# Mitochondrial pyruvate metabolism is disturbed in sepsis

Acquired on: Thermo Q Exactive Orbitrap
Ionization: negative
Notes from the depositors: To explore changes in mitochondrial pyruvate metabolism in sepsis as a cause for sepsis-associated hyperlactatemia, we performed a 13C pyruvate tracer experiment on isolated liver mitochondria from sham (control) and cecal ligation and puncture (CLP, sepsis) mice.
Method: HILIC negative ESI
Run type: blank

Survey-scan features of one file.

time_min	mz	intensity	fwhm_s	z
23.81	499.302	1.5e6	18	-
23.82	485.322	1.2e7	13	1
23.82	541.349	7.1e6	28	-
23.82	243.137	6.0e6	5	1
23.82	557.345	5.8e6	17	-
23.82	242.129	4.4e6	3	-
23.82	481.291	2.0e6	14	-
23.82	487.302	1.3e6	20	-
23.82	273.153	1.2e6	16	-
23.83	513.355	5.1e6	16	1
23.83	213.078	2.3e6	2	-
23.83	570.413	2.0e6	15	1
23.83	496.302	1.5e6	20	-
23.84	313.212	1.4e7	22	1
23.85	198.150	9.7e6	17	1
23.85	140.108	8.9e6	14	-
23.85	114.092	6.3e6	15	-
23.85	453.216	5.2e6	15	1
23.86	242.133	1.5e7	13	-
23.86	224.092	1.2e7	11	-
23.86	272.149	7.9e6	20	-
23.86	644.278	2.7e6	17	-
23.86	542.353	2.2e6	29	-
23.86	245.146	2.0e6	15	-
23.86	241.108	1.7e6	15	-
23.86	296.177	1.5e6	10	-
23.87	243.137	7.6e6	3	-
23.87	404.191	2.3e6	14	-
23.87	556.361	1.7e6	19	-
23.87	515.297	1.7e6	11	-
23.88	213.078	2.3e6	3	-
23.88	458.275	1.3e6	12	-
23.88	316.138	1.2e6	26	-
23.89	483.271	5.8e6	9	1
23.89	513.318	1.7e6	22	-
23.89	225.096	1.3e6	15	-
23.90	537.318	2.2e7	13	1
23.90	243.137	7.7e6	7	-
23.90	507.269	6.6e6	11	1
23.90	342.063	3.9e6	14	-
23.90	152.144	2.6e6	14	-
23.90	97.066	2.0e6	13	-
23.90	558.349	1.8e6	17	-
23.90	340.115	1.6e6	17	-
23.90	525.318	3.3e6	16	-
23.90	454.210	1.8e6	17	-
23.90	282.189	1.2e6	10	-
23.92	324.141	3.5e6	14	-
23.92	242.152	2.4e6	7	-
23.92	200.165	1.7e6	19	-
23.92	354.282	1.6e6	13	-
23.92	242.239	1.4e6	11	-
23.93	354.190	1.0e7	18	1
23.93	527.334	7.7e6	15	1
23.93	524.334	3.5e6	14	-
23.93	596.428	1.8e6	16	-
23.93	554.345	1.4e6	40	-
23.94	223.145	8.6e6	10	1
23.94	247.154	2.9e6	13	-
23.94	602.329	1.5e6	15	-
23.94	279.170	1.2e6	25	-
23.95	197.118	6.8e6	63	-
23.95	353.279	6.7e6	19	-
23.95	541.313	1.1e6	21	-
23.96	73.029	1.0e7	3	-
23.96	555.329	2.9e6	44	1
23.96	213.078	2.6e6	8	-
23.96	215.092	1.4e6	27	-
23.96	199.109	1.1e6	31	-
23.97	567.340	1.8e6	7	-
23.97	186.077	1.8e6	46	-
23.97	98.061	1.4e6	51	-
23.97	299.233	1.4e6	31	-
23.97	253.143	1.3e6	18	-
23.97	411.285	1.2e6	27	-
23.98	270.170	1.8e7	51	-
23.98	302.196	9.8e6	18	1
23.98	283.202	1.1e6	70	-
23.99	281.186	5.3e6	16	-
24.00	324.191	3.5e6	11	1
24.00	297.217	3.0e6	23	-
24.00	513.282	1.1e6	9	-
24.02	242.146	6.1e6	5	-
24.03	491.273	4.3e6	7	1
24.03	271.173	2.8e6	50	-
24.04	521.323	1.4e7	15	-
24.04	569.308	1.8e6	11	-
24.04	438.215	1.7e6	18	-
24.05	455.312	4.5e6	9	1
24.05	470.331	2.1e6	25	-
24.06	551.345	1.2e6	10	-
24.07	242.147	3.6e6	9	-
24.07	509.323	3.2e6	36	-
24.07	497.286	2.1e6	13	-
24.07	213.078	2.0e6	7	-
24.07	242.149	1.8e6	5	-
24.08	128.108	1.0e7	5	-
24.08	467.312	6.1e6	15	1
24.08	493.328	4.5e6	27	-
24.08	522.327	4.3e6	14	-
